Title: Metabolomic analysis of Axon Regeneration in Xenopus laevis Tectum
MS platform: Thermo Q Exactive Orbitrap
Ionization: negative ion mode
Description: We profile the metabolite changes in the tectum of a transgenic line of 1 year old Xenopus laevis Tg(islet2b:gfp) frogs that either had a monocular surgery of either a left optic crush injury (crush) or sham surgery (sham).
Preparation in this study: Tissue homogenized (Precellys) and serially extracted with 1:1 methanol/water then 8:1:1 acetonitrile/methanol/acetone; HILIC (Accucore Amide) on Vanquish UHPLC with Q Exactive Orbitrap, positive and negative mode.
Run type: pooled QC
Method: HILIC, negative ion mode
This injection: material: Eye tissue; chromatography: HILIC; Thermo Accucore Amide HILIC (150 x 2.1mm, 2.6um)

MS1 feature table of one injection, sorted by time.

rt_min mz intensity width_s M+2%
12.19 188.897 2.0e5 7 -
12.19 130.956 1.5e5 13 -
12.19 190.894 1.1e5 8 -
12.19 194.905 5.2e4 10 -
12.21 144.922 1.1e6 7 -
12.21 115.920 1.1e6 7 -
12.21 182.879 1.0e5 8 -
12.26 102.956 1.1e5 10 -
12.26 162.842 7.1e4 10 -
12.26 160.846 6.1e4 6 -
12.28 106.040 2.8e5 6 -
12.29 134.894 7.6e5 8 -
12.29 158.938 3.3e5 6 -
12.29 117.928 2.1e5 5 -
12.29 114.933 1.0e5 20 -
12.31 188.971 7.4e5 7 -
12.31 138.859 4.3e5 8 -
12.31 191.855 3.0e5 10 -
12.31 105.959 2.6e5 4 -
12.31 221.800 2.4e5 5 -
12.31 223.799 2.1e5 5 -
12.31 350.875 1.2e5 15 -
12.31 219.960 8.5e4 5 -
12.31 132.869 5.8e4 6 -
12.33 180.899 4.5e5 14 -
12.33 230.882 1.3e5 54 -
12.33 172.109 5.2e4 17 -
12.35 105.045 1.4e5 15 -
12.35 140.912 9.3e4 16 -
12.36 106.040 5.0e5 5 -
12.36 83.024 3.6e5 6 -
12.36 135.075 1.5e5 13 -
12.38 189.931 2.0e5 8 -
12.40 99.019 5.4e4 8 -
12.42 116.927 9.4e5 6 -
12.42 80.974 2.2e5 18 -
12.42 105.045 1.6e5 6 -
12.42 130.956 1.6e5 7 -
12.42 439.684 1.3e5 12 -
12.42 116.003 5.9e4 17 -
12.42 445.676 5.0e4 12 -
12.43 193.815 6.0e5 10 -
12.43 140.985 5.7e5 10 -
12.43 196.811 2.1e5 6 -
12.43 443.679 8.7e4 13 -
12.43 418.606 8.0e4 4 -
12.43 416.609 7.8e4 4 -
12.43 413.650 7.0e4 7 -
12.43 132.953 6.0e4 19 -
12.45 157.872 2.6e5 34 -
12.45 156.056 1.9e5 16 -
12.45 157.870 1.6e5 4 -
12.45 345.184 1.2e5 12 -
12.45 203.799 1.0e5 7 -
12.45 132.864 6.0e4 14 -
12.45 227.794 4.9e4 14 -
12.47 155.873 7.7e5 44 -
12.47 173.084 7.0e5 62 -
12.47 259.050 5.6e4 35 -
12.49 138.859 7.8e5 6 -
12.49 166.832 6.8e5 18 -
12.49 135.970 2.3e5 15 -
12.49 178.815 2.1e5 6 -
12.49 170.833 1.9e5 4 -
12.49 176.817 1.9e5 5 -
12.49 159.859 1.5e5 37 -
12.49 263.958 9.9e4 14 -
12.49 139.896 9.3e4 6 -
12.49 183.848 8.3e4 8 -
12.49 206.789 8.1e4 8 -
12.49 211.905 6.0e4 7 -
12.49 277.973 5.3e4 9 -
12.49 236.971 5.1e4 25 -
12.49 172.831 5.1e4 6 -
12.49 270.065 4.9e4 38 -
12.50 174.969 6.2e5 16 -
12.50 232.975 6.2e5 6 -
12.50 254.927 4.6e5 44 -
12.50 174.955 4.6e5 8 -
12.50 202.987 4.3e5 6 -
12.50 221.800 3.5e5 7 -
12.50 189.931 3.3e5 8 -
12.50 186.883 3.1e5 10 -
12.50 121.028 3.1e5 70 -
12.50 202.948 2.9e5 9 -
12.50 135.075 2.6e5 7 -
12.50 223.798 2.5e5 14 -
12.50 216.964 2.2e5 14 -
12.50 286.948 1.7e5 6 -
12.50 225.796 1.6e5 13 -
12.50 145.941 1.6e5 19 -
12.50 364.890 1.6e5 6 -
12.50 268.942 1.4e5 15 -
12.50 116.963 1.4e5 19 -
12.50 205.944 1.3e5 6 -
12.50 208.940 1.2e5 18 -
12.50 378.906 1.2e5 6 -
12.50 222.955 1.1e5 6 -
12.50 187.009 1.1e5 6 -
12.50 217.003 8.6e4 13 -
12.50 219.960 8.0e4 18 -
12.50 106.927 6.8e4 14 -
12.50 392.922 5.6e4 14 -
12.50 300.963 5.5e4 19 -
12.50 230.980 5.2e4 9 -
12.50 176.970 5.1e4 13 -
12.56 102.956 1.7e5 7 -
12.56 182.896 1.5e5 29 -
12.56 101.060 6.6e4 5 -
12.57 262.903 6.7e4 12 -
12.59 140.912 3.2e5 16 -
12.59 156.056 2.2e5 4 -
12.59 105.045 2.1e5 7 -
12.59 190.894 2.1e5 4 -
12.59 167.931 1.5e5 4 -
12.59 197.802 1.1e5 6 -
12.59 164.838 1.0e5 17 -
12.59 144.923 1.0e5 5 -
12.59 117.928 7.7e4 7 -
12.59 195.805 7.5e4 8 -
12.59 166.915 5.7e4 6 -
12.59 182.879 5.4e4 15 -
12.61 140.985 6.5e5 12 -
12.61 272.932 2.1e5 13 -
12.61 135.970 1.6e5 18 -
12.61 249.942 1.1e5 4 -
12.61 191.928 7.7e4 5 -
12.61 161.954 5.2e4 16 -
12.61 221.958 5.2e4 17 -
12.61 354.862 5.1e4 32 -
12.63 196.912 2.0e5 29 -
12.63 118.000 7.2e4 19 -
12.64 83.024 3.1e5 17 -
12.66 411.653 2.2e5 5 -
12.66 409.656 1.0e5 7 -
12.66 172.096 4.9e4 23 -
12.68 213.803 7.2e4 13 -
12.70 116.927 9.5e5 17 -
12.70 106.040 6.1e5 3 -
12.70 158.938 2.6e5 18 -
12.70 70.945 8.9e4 20 -
12.70 114.933 4.8e4 15 -
12.71 136.909 2.0e5 9 -
12.71 195.805 7.1e4 8 -
12.73 106.040 5.0e5 5 -
12.73 179.902 6.7e4 28 -
12.75 144.923 3.9e5 5 -
12.75 115.920 2.5e5 7 -
12.75 72.942 6.7e4 17 -
12.75 195.806 6.3e4 4 -
12.76 198.808 3.7e5 20 -
12.76 434.579 6.5e4 5 -
12.78 143.107 2.2e5 53 -
12.82 189.858 1.2e6 5 -
12.82 140.985 5.2e5 16 -
12.82 138.859 4.7e5 4 -
12.82 223.799 3.7e5 7 -
12.82 189.931 3.2e5 7 -
12.82 220.960 2.5e5 21 -
12.82 225.796 2.3e5 5 -
12.82 128.959 2.1e5 32 -
12.82 159.957 2.1e5 16 -
12.82 186.883 2.1e5 13 -
12.82 126.880 1.6e5 44 -
12.82 272.932 1.4e5 7 -
12.82 178.815 1.1e5 7 -
12.82 364.890 1.1e5 12 -
12.82 176.817 9.8e4 5 -
12.82 116.963 9.5e4 14 -
12.82 350.875 8.6e4 4 -
12.85 116.927 8.3e5 4 -
12.85 135.075 1.7e5 8 -
12.89 158.846 1.1e6 7 -
12.89 196.912 2.3e5 27 -
12.89 136.909 2.2e5 14 -
12.89 138.906 7.1e4 53 -
12.89 207.934 4.8e4 10 -
12.90 193.815 9.6e5 14 -
12.90 194.915 6.4e5 50 -
12.90 198.808 4.4e5 4 -
12.90 196.811 4.1e5 20 -
12.90 156.056 2.0e5 9 -
12.90 182.896 1.6e5 21 -
12.90 195.816 7.4e4 14 -
12.90 172.063 5.6e4 7 -
12.92 195.806 9.2e4 6 -
12.94 106.040 7.6e5 6 -
12.94 83.024 4.2e5 8 -
12.94 82.971 1.5e5 5 -
12.94 162.842 1.4e5 36 -
12.94 101.060 8.5e4 32 -
12.94 99.019 7.1e4 24 -
12.96 188.971 5.7e5 8 -
12.96 114.016 5.2e5 41 -
12.96 102.956 2.4e5 20 -
12.96 206.944 2.2e5 10 -
12.96 142.974 9.2e4 27 -
12.97 180.899 4.9e5 50 -
12.97 150.925 2.3e5 66 -
12.97 178.942 1.1e5 54 -
